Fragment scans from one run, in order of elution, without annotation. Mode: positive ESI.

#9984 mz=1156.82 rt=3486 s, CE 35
1128.491	100
1013.442	51
889.148	48
810.738	36
1078.353	24
770.722	18
1129.731	15
890.999	12
1052.506	12
898.496	11
820.804	10
998.478	9
886.173	7
1132.031	7
1070.089	6
594.681	5
387.989	5

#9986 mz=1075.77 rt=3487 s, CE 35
1005.418	100
977.391	79
1008.886	73
545.184	67
1055.711	56
1060.244	53
1008.178	47
715.652	35
961.086	32
820.221	26
657.353	12

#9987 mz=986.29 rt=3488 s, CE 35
966.909	100
969.545	85
970.431	60
731.280	56
719.573	52
966.115	45
959.141	42
668.779	40
884.146	38
967.924	36
929.803	35
957.055	31
937.402	28
928.743	26
577.056	24
920.731	23
906.387	23
868.146	21
912.040	21
725.068	21
754.501	19
865.973	18
606.303	17
575.074	14
899.845	13
817.129	13
930.597	12
871.794	12
781.114	12
455.318	11
899.019	11
971.890	10
625.832	10
918.582	10
874.622	9
964.650	9

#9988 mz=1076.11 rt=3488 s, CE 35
1054.718	100
1056.589	63
966.143	51
1053.132	51
1035.487	27
754.195	27
1028.647	26
809.816	24
792.144	23
795.023	18
887.910	16
970.609	15
576.348	15
885.885	13
1060.046	12
653.501	11
732.079	11
896.978	10
864.259	8
577.031	5
875.202	5
291.976	5
921.632	4
962.422	4
411.477	4
977.812	3
864.870	3
1029.940	3

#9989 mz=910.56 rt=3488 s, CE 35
846.723	100
742.667	60
735.862	54
876.059	50
874.943	33
847.827	17

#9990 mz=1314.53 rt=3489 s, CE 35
1296.035	100
1282.393	24
1295.311	5
768.651	4

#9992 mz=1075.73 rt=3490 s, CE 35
1056.371	100
966.684	18
1060.771	16
974.415	15
1037.132	9
1034.314	6
804.625	5
498.114	4
967.834	4

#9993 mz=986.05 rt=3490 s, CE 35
905.254	100
941.253	74
786.205	58
969.545	48
955.704	42
913.346	42
918.092	39
835.256	34
954.958	33
884.773	30
390.443	28
965.384	28
802.658	28
968.859	25
815.957	24
918.974	22
788.487	22
938.615	19
653.532	18
675.266	17
931.016	17
719.420	16
782.893	15
622.491	15
654.501	15
893.900	14
657.797	14
415.671	14
751.587	12
479.211	11
914.487	10
966.695	9
517.971	8
864.021	8
866.906	8
744.649	8

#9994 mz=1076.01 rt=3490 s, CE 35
633.933	100
792.623	92
746.922	84
495.406	68
1019.990	61
526.371	59
937.706	44
647.574	30
969.304	13
1029.939	11
741.845	7

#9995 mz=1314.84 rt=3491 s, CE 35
1288.811	100
1295.761	38
1238.035	26
861.179	15
1179.018	10
1106.561	9
1197.720	9
1251.601	8
1289.435	6
1167.963	6
864.833	5
1094.423	4
1139.825	3
932.707	3
719.466	3
1226.389	3
1056.664	2

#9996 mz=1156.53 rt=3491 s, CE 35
1131.812	100
1035.461	54
1029.647	33
1135.031	28
765.568	9
1135.640	6
898.490	6

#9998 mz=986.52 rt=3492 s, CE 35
969.108	100
964.587	83
754.412	72
918.198	59
965.913	49
792.864	36
827.807	35
883.441	30
731.698	30
919.390	28
921.656	27
775.969	22
948.308	21
744.034	19
725.073	19
970.018	19
849.228	18
897.275	17
800.823	16
952.438	16
864.562	16
973.167	16
879.420	15
876.143	15
863.671	15
778.820	14
668.642	14
580.082	13
617.281	12
377.086	11
545.794	10
870.288	8
979.349	6
957.708	5
781.750	5

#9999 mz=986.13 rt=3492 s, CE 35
769.577	100
865.386	76
678.918	57
918.007	45
871.961	43
965.032	32
948.548	27
925.225	25
740.719	25
956.551	24
731.247	20
743.304	18
786.681	17
963.231	16
483.914	16
782.566	15
964.297	15
820.684	14
957.152	14
792.998	14
781.574	14
682.716	13
901.203	13
792.167	11
732.138	11
848.364	10
941.234	9
310.205	8
618.328	8
922.505	8
899.707	7
670.707	7
754.721	7
525.234	7
511.503	6
564.524	3

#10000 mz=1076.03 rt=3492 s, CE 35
816.479	100
625.409	59
865.773	53
786.641	52
917.561	41
367.407	19
1035.237	13

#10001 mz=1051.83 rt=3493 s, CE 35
1033.725	100
1021.386	79
672.435	38
1032.717	25
980.941	25
685.182	19
997.119	17
771.606	11
291.340	8
742.533	8

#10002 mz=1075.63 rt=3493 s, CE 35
1055.881	100
672.608	54
963.805	37
1048.787	27

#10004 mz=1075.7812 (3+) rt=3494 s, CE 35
1997.515	100
1991.628	58
1993.271	42
1922.362	28
1984.001	16
1964.970	14
1908.577	13
1152.307	11
1839.497	9
1927.306	8
1817.985	8
1994.640	8
1972.156	7
1938.670	7
1968.903	6
1974.245	6
1166.781	5
1954.955	5
1056.995	4
1986.062	4
1959.538	4
1976.781	4
1989.054	4
1978.881	4
1923.808	4
792.349	3
1863.453	3
731.381	2
1868.837	2
1289.349	2
1995.357	2

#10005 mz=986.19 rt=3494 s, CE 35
882.288	100
792.500	92
921.997	90
899.658	90
853.381	89
732.086	52
967.168	45
954.722	44
977.663	44
752.580	39
969.433	38
942.156	38
930.154	37
898.838	35
964.318	29
894.651	20
624.405	19
739.813	19
945.538	15
941.190	11
972.252	9

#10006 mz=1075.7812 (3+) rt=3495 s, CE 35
1948.195	100
1845.217	70
1951.222	68
1997.117	60
1985.958	60
1188.567	47
1103.897	45
1797.660	41
1108.944	40
1295.711	31
1993.937	31
1244.570	31
1950.452	31
1092.929	30
1964.396	28
1988.433	28
1991.192	27
1985.000	27
1983.651	26
1056.800	26
1978.552	26
1060.206	23
1191.060	23
1995.161	22
1091.648	22
1928.948	21
1973.228	21
1165.454	21
1960.370	20
1800.823	20
1273.145	19
1198.738	19
1292.391	19
1995.876	17
1868.928	17
1287.467	17

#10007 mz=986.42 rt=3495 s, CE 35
965.818	100
969.081	100
929.049	88
849.510	88
719.555	84
742.397	74
952.143	59
936.432	52
950.646	47
953.314	37
966.876	30
755.142	27
898.579	25
653.383	20
792.604	20
897.329	7
753.966	6
823.967	6
680.584	4

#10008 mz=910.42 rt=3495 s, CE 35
882.597	100
891.296	53
782.928	42
658.939	38
760.074	36
371.880	33
772.898	33
836.722	29
772.082	28
811.350	26
895.557	22
754.453	22
867.823	21
748.316	13
410.342	11
512.239	11
899.726	11
737.329	11
528.458	10
744.371	8
873.557	8
810.699	3
864.833	3

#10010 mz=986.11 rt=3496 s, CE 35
957.507	100
964.219	87
941.470	61
742.678	56
844.628	55
966.022	50
968.992	48
731.938	42
848.747	36
884.078	34
719.138	33
672.888	30
896.823	29
856.375	27
653.886	27
962.048	24
508.912	22
683.054	19
820.373	19
625.829	16
586.570	15
904.971	13
966.647	11
549.353	10
967.835	10
782.744	9
526.580	9
418.971	7
832.299	6
777.559	6
825.907	5
351.386	5
732.630	4
978.465	4
845.418	3
648.600	3

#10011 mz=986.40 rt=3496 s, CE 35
863.520	100
958.882	90
964.250	86
969.811	80
867.938	69
634.230	55
791.939	48
923.782	47
683.151	45
942.888	35
850.459	35
788.476	33
945.352	30
884.258	29
968.571	28
702.589	27
965.833	27
676.687	26
851.556	25
814.243	24
672.999	24
441.503	22
895.350	22
944.638	21
771.139	20
906.518	20
742.003	18
719.056	17
729.111	17
635.746	17
864.543	17
949.430	16
950.070	16
946.945	15
898.746	12
815.112	12

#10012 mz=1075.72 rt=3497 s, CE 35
943.909	100
1021.411	77
791.943	47
879.473	25
725.158	23
1013.396	19
782.846	18
668.777	14
901.005	10
899.795	9
862.988	7

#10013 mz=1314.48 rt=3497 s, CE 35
1105.239	100
735.872	68
757.237	50
1140.652	35
634.091	31
673.592	21
1152.001	13

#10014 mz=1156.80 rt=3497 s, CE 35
942.379	100

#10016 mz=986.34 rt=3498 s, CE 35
968.229	100
881.861	69
969.974	51
719.956	40
942.877	31
869.911	27
898.913	22
957.606	22
576.733	20
970.921	14
562.318	9
682.272	8
964.518	8
574.965	8
633.089	8
966.710	7
781.832	7
787.731	6
645.640	6
814.599	5
863.312	5
949.621	4
895.878	4
952.869	3
950.525	3
588.404	3
804.043	3
550.056	3

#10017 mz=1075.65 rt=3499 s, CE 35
1050.354	100
1052.816	49
870.577	47
759.195	14
907.480	9
1052.079	8

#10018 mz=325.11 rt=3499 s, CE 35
268.179	100
269.176	69
288.930	15
307.255	12
212.171	5
271.161	2

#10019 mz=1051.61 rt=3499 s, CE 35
855.265	100
928.672	92
920.312	58
1026.690	46
898.617	35
724.198	30
794.384	29
952.602	27
1032.298	25
1004.773	18
384.070	7

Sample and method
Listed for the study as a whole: food metagenome, blank sample
Mass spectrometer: LTQ-FT (Thermo Fisher Scientific)
Sample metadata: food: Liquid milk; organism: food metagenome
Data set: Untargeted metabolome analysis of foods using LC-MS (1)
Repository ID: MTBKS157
